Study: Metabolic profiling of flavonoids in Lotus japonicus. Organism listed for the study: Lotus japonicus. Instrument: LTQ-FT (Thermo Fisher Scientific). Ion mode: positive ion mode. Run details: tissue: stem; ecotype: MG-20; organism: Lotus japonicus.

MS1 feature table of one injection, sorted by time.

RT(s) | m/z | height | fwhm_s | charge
2882 | 570.326 | 2.2e4 | 6 | -
2883 | 379.036 | 3.8e4 | 3 | -
2883 | 1101.655 | 2.1e4 | 6 | -
2887 | 810.394 | 8.0e4 | 5 | -
2888 | 266.232 | 3.9e4 | 13 | 1
2889 | 374.557 | 1.7e4 | 321 | -
2890 | 249.206 | 4.2e4 | 12 | -
2890 | 562.334 | 2.4e4 | 210 | -
2893 | 610.273 | 4.1e4 | 5 | -
2894 | 841.331 | 5.3e4 | 14 | -
2894 | 806.294 | 3.9e4 | 15 | 1
2894 | 559.362 | 1.6e4 | 38 | 1
2895 | 810.388 | 7.8e4 | 3 | -
2895 | 518.137 | 2.2e4 | 12 | -
2895 | 550.848 | 2.1e4 | 26 | -
2896 | 480.984 | 1.8e4 | 5 | -
2896 | 842.334 | 1.6e4 | 13 | -
2897 | 845.283 | 3.6e4 | 14 | 1
2898 | 380.032 | 7.5e4 | 3 | -
2898 | 517.122 | 4.6e4 | 3 | -
2898 | 517.134 | 7.5e4 | 13 | -
2898 | 376.038 | 7.1e4 | 35 | -
2898 | 249.206 | 3.4e4 | 5 | -
2898 | 1101.655 | 2.3e4 | 5 | -
2898 | 304.640 | 1.5e4 | 18 | -
2898 | 540.947 | 1.5e4 | 8 | -
2900 | 378.035 | 6.7e4 | 20 | -
2900 | 235.180 | 1.5e4 | 8 | -
2902 | 249.206 | 3.7e4 | 4 | -
2903 | 631.276 | 1.5e4 | 15 | -
2904 | 550.848 | 2.0e4 | 8 | -
2904 | 551.331 | 2.0e4 | 4 | -
2905 | 959.520 | 2.7e4 | 14 | 1
2905 | 570.324 | 1.5e4 | 10 | -
2905 | 820.296 | 1.8e4 | 12 | -
2906 | 249.206 | 3.6e4 | 7 | -
2906 | 271.188 | 3.0e4 | 23 | -
2906 | 824.248 | 1.4e4 | 10 | -
2907 | 379.039 | 2.5e4 | 3 | -
2907 | 819.292 | 4.8e4 | 13 | -
